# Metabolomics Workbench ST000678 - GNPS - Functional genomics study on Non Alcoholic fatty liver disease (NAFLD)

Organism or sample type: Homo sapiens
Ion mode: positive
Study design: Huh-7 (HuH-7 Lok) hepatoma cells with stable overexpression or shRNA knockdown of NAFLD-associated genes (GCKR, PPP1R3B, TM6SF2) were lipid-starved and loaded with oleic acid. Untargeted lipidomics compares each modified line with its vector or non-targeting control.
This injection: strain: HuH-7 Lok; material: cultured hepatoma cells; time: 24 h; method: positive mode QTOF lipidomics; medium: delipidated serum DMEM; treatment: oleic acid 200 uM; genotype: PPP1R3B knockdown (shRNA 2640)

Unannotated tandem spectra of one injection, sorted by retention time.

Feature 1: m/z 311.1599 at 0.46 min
low (below 5%):
98.0232	114.8909	197.0829	220.0711	224.0531	234.0861	241.0802	283.1248	294.2042
mid (5-30%):
195.0388	209.1155	222.0855	237.1123	248.1009	252.0950	255.1208	265.1197	269.1139	293.1718
high (above 30% of base peak):
223.0704	294.1440	311.1596

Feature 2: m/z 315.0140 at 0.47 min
mid (5-30%):
315.0136
high (above 30% of base peak):
189.9656

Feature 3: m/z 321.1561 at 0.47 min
low (below 5%):
138.9354	152.1086	208.1054	222.9854	223.0273	234.0843	238.9845	245.9524	265.1532	304.1728
mid (5-30%):
280.1274
high (above 30% of base peak):
321.1548

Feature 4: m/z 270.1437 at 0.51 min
low (below 5%):
98.0228	99.0256	107.0837	119.0846	183.0956	195.0370	197.0345	210.0705	235.1365	241.0995
mid (5-30%):
88.1136	135.0791	196.0440	211.0824	223.0698	225.0550	235.1714	242.0830	253.1450	253.1755
high (above 30% of base peak):
224.0737	270.1408

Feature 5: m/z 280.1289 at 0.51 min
low (below 5%):
121.0293	122.0310	133.0405	178.0653	201.0466	202.0498	205.0646	205.0856	206.0536	207.0785	208.1055	221.0168	223.0692	251.1012	252.0957	263.1308	263.1492
mid (5-30%):
206.0889	234.0856
high (above 30% of base peak):
149.0224	150.0262	280.1293

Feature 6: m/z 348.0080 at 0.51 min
mid (5-30%):
67.0561	98.9870	109.0970	127.1140	136.0605	136.1189	163.0621	166.0132	238.2556	240.2745	302.0689	313.1961	313.2137	313.2857	331.0139	331.1199	331.1434	331.1754	331.1903
high (above 30% of base peak):
91.0539	256.2616	330.1806

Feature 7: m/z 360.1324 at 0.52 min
low (below 5%):
91.0536	97.0676	99.0488	136.9376	163.0756	164.0088	211.0732	251.1606	261.9225	262.0238	283.1924	301.1046	301.9566	309.1995	314.0969	325.2035	325.2266	343.1491	343.2132
mid (5-30%):
136.9756	234.9541
high (above 30% of base peak):
360.1324

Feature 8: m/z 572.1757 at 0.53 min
low (below 5%):
89.1068	94.9293	122.9577	261.1061	261.1937	261.9314	262.1087	262.1465	333.1448	334.1429	349.1024	349.1233	425.1278	447.1267	474.2082	537.2424	555.2034
mid (5-30%):
387.0701	572.1697
high (above 30% of base peak):
136.9758	158.1641	262.0233

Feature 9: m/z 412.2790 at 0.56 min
low (below 5%):
60.0832	102.0912	132.0799	168.0654	191.0821	196.0958	232.0953	247.0738	249.1225	263.1029	275.1033	309.1495	363.1951	377.1962	377.2164	395.3093
mid (5-30%):
293.1125	321.1456	395.2205
high (above 30% of base peak):
102.1274	339.1558	412.2787

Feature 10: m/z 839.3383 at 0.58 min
mid (5-30%):
839.3413
high (above 30% of base peak):
425.1359	453.1674

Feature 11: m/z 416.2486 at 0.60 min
low (below 5%):
91.0559	107.0861	117.0691	118.0734	133.0644	134.0683	281.1382	282.1416	296.1223	398.2042
mid (5-30%):
135.0801	136.0829
high (above 30% of base peak):
119.0858	120.0891

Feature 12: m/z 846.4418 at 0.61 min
low (below 5%):
135.0802	295.1169	397.2007
mid (5-30%):
119.0854	281.1379	846.4410
high (above 30% of base peak):
415.2110	432.2374

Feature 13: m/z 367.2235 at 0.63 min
low (below 5%):
57.0725	88.1123	112.1106	210.0743	280.1285	294.1411	304.1658	322.1744	322.1979	332.1969	350.2715
mid (5-30%):
220.0973	266.1408	367.2228
high (above 30% of base peak):
350.2038

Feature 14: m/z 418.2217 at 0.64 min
low (below 5%):
88.1137	122.1008	133.0634	134.0716	135.0784	136.0867	137.0855	168.1351	265.1078	283.1490	372.2084	377.1205	383.1486	400.2021	400.2265	401.1582	401.1859	401.2109
mid (5-30%):
120.0886	121.0927
high (above 30% of base peak):
119.0860	418.2223

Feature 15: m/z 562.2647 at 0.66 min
low (below 5%):
84.0447	102.0535	107.0840	130.0826	133.0669	135.0791	147.0780	148.1147	295.1253	347.1520	397.2062	437.1874	486.1587	544.3292	545.3610
mid (5-30%):
119.0847	130.0495	147.1130	148.0601	281.1370
high (above 30% of base peak):
415.2109	562.2622

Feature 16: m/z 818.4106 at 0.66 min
low (below 5%):
105.0682	135.0801	267.1304	281.1359	295.1177	331.1286	397.1992	453.1682	454.1481	454.1751	455.1695	469.1519
mid (5-30%):
119.0855	387.1837	404.2034
high (above 30% of base peak):
415.2112	432.2347	818.4108

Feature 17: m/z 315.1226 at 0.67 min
low (below 5%):
77.0393	133.0611	143.0827	145.0671	171.0837	185.1233	189.9597	195.1099	209.1239	227.0519	255.0026	255.1507	256.1362	256.1579	269.1866	280.2324	298.1467	298.2624
mid (5-30%):
105.0337	187.1099	315.1248
high (above 30% of base peak):
149.0594

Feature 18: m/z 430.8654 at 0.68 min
low (below 5%):
105.0684	107.0833	111.0428	119.0880	120.0830	129.0531	135.0842	147.0633	151.0765	261.1143	281.1293	413.1948
mid (5-30%):
279.1230	415.2092
high (above 30% of base peak):
133.0646	297.1330

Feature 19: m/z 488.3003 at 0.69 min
low (below 5%):
102.1264	119.0850	133.0676	233.1621	281.1443	415.2092	443.2087	471.2196	471.2547	486.7394
mid (5-30%):
74.0976
high (above 30% of base peak):
488.2993

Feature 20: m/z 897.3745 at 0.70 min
low (below 5%):
432.2307	451.7218	453.2067	456.1709	466.2750	481.2349	482.1899	482.2353	483.0972	483.1201	483.2836	837.3380
mid (5-30%):
415.2066	437.1962	454.1735	455.1651	481.1636	482.1681	483.2427
high (above 30% of base peak):
453.1668	483.1650	897.3674

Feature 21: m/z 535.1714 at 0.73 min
low (below 5%):
416.2080	518.2833
mid (5-30%):
437.1929	475.1495	535.1705
high (above 30% of base peak):
453.1670

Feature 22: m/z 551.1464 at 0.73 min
low (below 5%):
136.9399	469.1552
mid (5-30%):
491.1276	551.1445
high (above 30% of base peak):
453.1672

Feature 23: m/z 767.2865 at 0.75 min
low (below 5%):
353.0741	353.1520	353.2692	415.2073	437.2072	454.1758	455.1649
mid (5-30%):
353.2096	767.2856
high (above 30% of base peak):
453.1662

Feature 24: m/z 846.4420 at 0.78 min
low (below 5%):
135.0799	295.1187	397.1994
mid (5-30%):
119.0853	281.1384	846.4443
high (above 30% of base peak):
415.2114	432.2383

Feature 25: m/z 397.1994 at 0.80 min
low (below 5%):
107.0902	135.0822	159.1223	207.1004	228.1537	240.1950	263.1199	263.1370	295.2013	300.1140	315.0016	323.1504	334.2296	337.2022	339.2477	348.1946	362.2135	380.2103	380.2365
mid (5-30%):
133.0656
high (above 30% of base peak):
119.0858	397.2051

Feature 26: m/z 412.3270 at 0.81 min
low (below 5%):
71.0880	89.0598	91.0532	102.1313	157.1569	177.1090	201.1877	245.2054	251.0410	293.1154	320.2514	339.1523	376.3041	377.3262	394.2776	395.1605	397.2129	403.7969
mid (5-30%):
133.0855	283.1772
high (above 30% of base peak):
395.2977	412.3262

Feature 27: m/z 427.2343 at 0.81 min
low (below 5%):
71.0877	149.1348	184.1687	367.2149	386.2053	392.2800	410.3132	410.3246	414.2547
mid (5-30%):
59.0628
high (above 30% of base peak):
427.2357

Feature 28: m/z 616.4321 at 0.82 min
low (below 5%):
71.0890	117.0899	133.0862	245.2216	415.2090	465.3564	523.3705	541.3826	599.3002
mid (5-30%):
59.0640	89.0592	157.1646	201.1853	245.2090	309.1907	415.2503	512.1672	523.3989	599.3396
high (above 30% of base peak):
230.2469	599.4380

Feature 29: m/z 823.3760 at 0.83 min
low (below 5%):
408.1341	408.1805	409.2842	415.2282	438.1928	439.2061
mid (5-30%):
409.1716	453.1688	454.1703	455.1679
high (above 30% of base peak):
437.1903	823.3784

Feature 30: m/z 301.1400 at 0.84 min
low (below 5%):
109.0995	180.9788	183.1708	241.0010	241.0367	266.2151	268.0295	284.0683	284.2426
high (above 30% of base peak):
240.2314	301.1421

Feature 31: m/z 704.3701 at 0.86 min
low (below 5%):
59.0624	119.0848	133.0848	177.1066	201.1870	245.2122	289.9333	378.1681	386.2047	547.3242	611.4409	644.1714	644.2300	687.2495	687.2788
mid (5-30%):
290.2683	512.2374	687.4940
high (above 30% of base peak):
646.3088	704.3611

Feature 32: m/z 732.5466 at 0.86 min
low (below 5%):
117.0949	175.1315	233.1726	290.2658	291.2198	317.1098	318.1143	318.2374	318.2946	349.2560	364.2184	415.2105	437.1940	438.1936	697.3922	715.3678	730.2082
mid (5-30%):
304.3005	453.1662	454.1721	715.5192
high (above 30% of base peak):
732.5385

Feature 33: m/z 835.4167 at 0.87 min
low (below 5%):
287.1444	420.1770	420.1996	421.1366	421.2547	435.8149	453.1734	467.1977	534.4721
high (above 30% of base peak):
421.2093	437.1924

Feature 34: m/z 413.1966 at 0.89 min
low (below 5%):
59.0626	69.0346	105.0685	129.0527	263.1223	263.1465	301.1386	315.1523	321.2605	350.2868	378.2806	395.1894	396.1609	396.2947	396.3264	397.2031
mid (5-30%):
115.0765	119.0848	135.0796
high (above 30% of base peak):
133.0652	279.1189	413.2011

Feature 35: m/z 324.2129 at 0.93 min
low (below 5%):
201.1771	243.1288	243.1513	271.2219	282.1879	289.1899
mid (5-30%):
181.0586	205.0867	223.1037	261.2223	265.1193	271.2039	279.1606	289.1731	289.2127	306.1129	307.1112	307.1541	307.1791	307.2416
high (above 30% of base peak):
149.0217	324.2171

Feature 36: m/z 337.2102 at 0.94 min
low (below 5%):
67.0534	87.0555	119.0835	123.0824	159.1147	187.1251	203.1116	212.0998	216.9517	224.1033	254.1472	254.1613	255.1023	319.2084	319.2256	320.2391
mid (5-30%):
133.0647	187.1121	279.0878	319.1899
high (above 30% of base peak):
59.0627

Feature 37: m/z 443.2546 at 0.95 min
low (below 5%):
120.0894	129.0605	133.0641	135.0793	147.1201	182.9753	200.9846	211.1369	263.1351	264.1290	285.2208	301.1436	307.1250	338.9840	383.2053	398.2017	398.2213	426.2334	426.2554
mid (5-30%):
59.0629	119.0854
high (above 30% of base peak):
443.2577

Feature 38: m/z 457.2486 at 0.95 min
low (below 5%):
57.0717	71.0868	88.1152	89.1127	113.1341	119.0856	133.1037	135.0786	161.1299	255.2098	311.1217	319.1934	337.1940	337.2141	397.2248	416.2300
mid (5-30%):
59.0633	180.9807	198.9910	423.2413	440.2711
high (above 30% of base peak):
457.2502

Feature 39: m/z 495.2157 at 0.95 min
low (below 5%):
59.0627	88.1102	185.0786	391.1146	394.1967	437.1933	437.2367	437.3611	437.3872	477.3133	478.3060
mid (5-30%):
184.0744	435.1709	478.2849
high (above 30% of base peak):
495.2132

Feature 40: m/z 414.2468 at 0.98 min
low (below 5%):
83.0486	95.0501	102.1284	107.0854	117.0709	129.0526	133.0992	134.0705	157.0981	159.1150	171.1153	187.1102	199.1135	217.1216	280.1208	397.3082
mid (5-30%):
133.0629	135.0787	247.1319
high (above 30% of base peak):
119.0852	263.1279	397.1992

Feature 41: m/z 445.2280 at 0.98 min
low (below 5%):
102.1304	119.0874	120.0898	139.0391	194.1170	268.2574	268.2651	315.1027	333.1218	363.2321	384.9113	385.1744	387.1423	427.3262	428.1611
mid (5-30%):
59.0625	202.9606	220.9746	333.0952	428.2194
high (above 30% of base peak):
445.2337

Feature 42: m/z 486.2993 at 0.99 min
low (below 5%):
69.0711	71.0608	199.0742	217.0850	297.0378	303.1592	367.1112	401.1195	433.1620	445.2199	451.1771	469.3680
mid (5-30%):
88.1120	149.0244	235.0954	486.2986
high (above 30% of base peak):
383.1105	469.1859

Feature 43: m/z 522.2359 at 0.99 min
low (below 5%):
119.0467	119.0900	147.1163	164.0068	260.9961	265.1005	296.2130	313.3239	321.1773	459.3062	462.2055	466.1693	473.8064	505.2050	505.3198	505.3415
mid (5-30%):
105.0702	337.0223	385.1747
high (above 30% of base peak):
393.0848	449.1483	505.2238

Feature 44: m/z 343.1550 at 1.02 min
low (below 5%):
59.0624	77.0382	83.0848	129.0712	135.0774	195.1051	221.0920	242.1670	298.2054	301.1288	325.1694
mid (5-30%):
105.0330	241.9792	256.1657	261.1097	263.1379	283.0894	325.2063	326.1517	326.1768
high (above 30% of base peak):
163.0744	302.1446

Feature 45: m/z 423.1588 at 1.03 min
low (below 5%):
59.0640	105.0327	106.0337	106.0460	175.0199	180.9773	293.0410	317.1099	349.0917	362.9438	378.2291	378.2408	388.3245	406.2267	406.2495	406.2736	414.3129
mid (5-30%):
283.0919	284.1004	350.0996	406.1700
high (above 30% of base peak):
423.1556

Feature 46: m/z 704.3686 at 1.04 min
low (below 5%):
119.0856	229.2220	378.1687	644.2565	687.4477	687.4854	687.5221
mid (5-30%):
392.2545	512.2411
high (above 30% of base peak):
313.3212	646.3112	704.3636

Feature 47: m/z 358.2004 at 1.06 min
low (below 5%):
59.0616	88.1113	91.0573	137.1013	149.0289	152.0607	153.0719	205.0794	229.0444	239.0686	300.2961	313.1337	341.1611	341.1702	341.1949
mid (5-30%):
165.0689	173.1296	323.2939	341.2351
high (above 30% of base peak):
256.9665	341.0945	358.1963

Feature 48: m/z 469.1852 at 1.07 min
low (below 5%):
104.1054	149.0224	199.0720	217.0752	217.0869	235.1073	269.0453	286.2585	303.1548	348.2929	388.2348	409.1771	434.3666	452.2692
mid (5-30%):
184.0704	185.0760	235.0939	433.1717	451.3196	452.3652
high (above 30% of base peak):
383.1115	469.1888

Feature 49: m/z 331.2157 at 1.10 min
low (below 5%):
65.0416	98.9824	171.1014	210.1247	240.0735	270.2727	303.2099	313.1564	313.2647	314.2115	314.2751	315.1791	316.1934
mid (5-30%):
91.0537	92.0573	149.0223	150.0264	205.0873	206.0900	301.1701
high (above 30% of base peak):
314.1456	331.2188

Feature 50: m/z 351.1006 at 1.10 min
low (below 5%):
73.0766	101.0748	119.0824	127.0842	128.9553	133.0627	145.0952	157.1048	165.0723	193.0632	197.1295	209.1530	277.0923	313.3333	319.2277	319.2478	334.1764	334.2440
high (above 30% of base peak):
351.1017

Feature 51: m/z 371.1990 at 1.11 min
low (below 5%):
136.0613	157.1003	170.1083	221.1477	311.1879	318.2814	354.1543	354.2326
mid (5-30%):
119.0902	129.0526	158.0935	175.0179	185.1250	185.1386	282.2783	313.3165	315.1285	353.2318	354.2007
high (above 30% of base peak):
59.0614	268.2577	371.2033

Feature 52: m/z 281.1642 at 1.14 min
low (below 5%):
57.0735	65.0402	93.0348	121.0278	122.0324	123.0325	205.0853
mid (5-30%):
206.0901	207.0921	281.1637
high (above 30% of base peak):
149.0229	150.0268	151.0284

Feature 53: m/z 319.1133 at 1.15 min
low (below 5%):
59.0630	88.0738	102.0900	147.1179	171.1153	214.9550	248.2400	255.1343	256.2650	266.2512	283.2624	284.2607	287.0927	301.0586	301.2117	302.1108	302.2488
mid (5-30%):
257.2683
high (above 30% of base peak):
319.1142

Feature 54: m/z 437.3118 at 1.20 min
low (below 5%):
246.9945	279.0605	303.1146	364.2135	378.1360	435.8021
mid (5-30%):
217.0547	235.0668	346.2106
high (above 30% of base peak):
261.0429	377.1261	392.2542	437.3106

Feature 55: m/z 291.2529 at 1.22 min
low (below 5%):
273.1873	274.1003
mid (5-30%):
57.0728	85.1008	89.1104	105.0746	133.0658	133.0797	147.1158	152.9870	159.1155	162.0667	200.1111	243.2428	249.1116	274.1668	274.2089
high (above 30% of base peak):
89.0617	151.0948	238.0172	256.1767	274.1855

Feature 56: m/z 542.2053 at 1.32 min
low (below 5%):
133.0853	161.9932	177.1119	215.1422	223.0543	243.1708	247.2246	271.2062	279.1161	297.1265	308.0037	335.1784	353.1895	354.0505	371.2281	384.0370	430.0795	440.1015	525.1743	525.3986
mid (5-30%):
486.1431
high (above 30% of base peak):
542.2070

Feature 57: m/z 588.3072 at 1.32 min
low (below 5%):
119.0889	145.0980	145.1033	188.1396	188.1538	258.1753	280.2525	441.3210	525.3769	527.9277	542.2130	542.2275	571.3431	571.4376
mid (5-30%):
267.1499	318.1444	392.1918	410.2173	454.2295
high (above 30% of base peak):
438.2391	543.2110	588.3066

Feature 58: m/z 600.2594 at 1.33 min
low (below 5%):
89.0591	133.0842	185.1882	229.2157	273.2371	479.1911	540.2388	583.4399	598.3481
mid (5-30%):
59.0622
high (above 30% of base peak):
600.2597

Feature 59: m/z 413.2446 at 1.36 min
low (below 5%):
105.0726
mid (5-30%):
88.1181	101.1125	189.0126	211.1530	396.3217
high (above 30% of base peak):
59.0629	133.0640	240.2310	271.1588	279.1296	301.1364	353.1895	378.3175	396.2697

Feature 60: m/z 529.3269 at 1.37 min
low (below 5%):
88.1108	89.0575	119.0847	213.2213	240.2253	339.2967	387.2020	428.2706	471.2984	485.1801	511.3783	511.4086	512.3098	520.8582
mid (5-30%):
59.0618	133.0838	340.2835	340.3036
high (above 30% of base peak):
529.3228
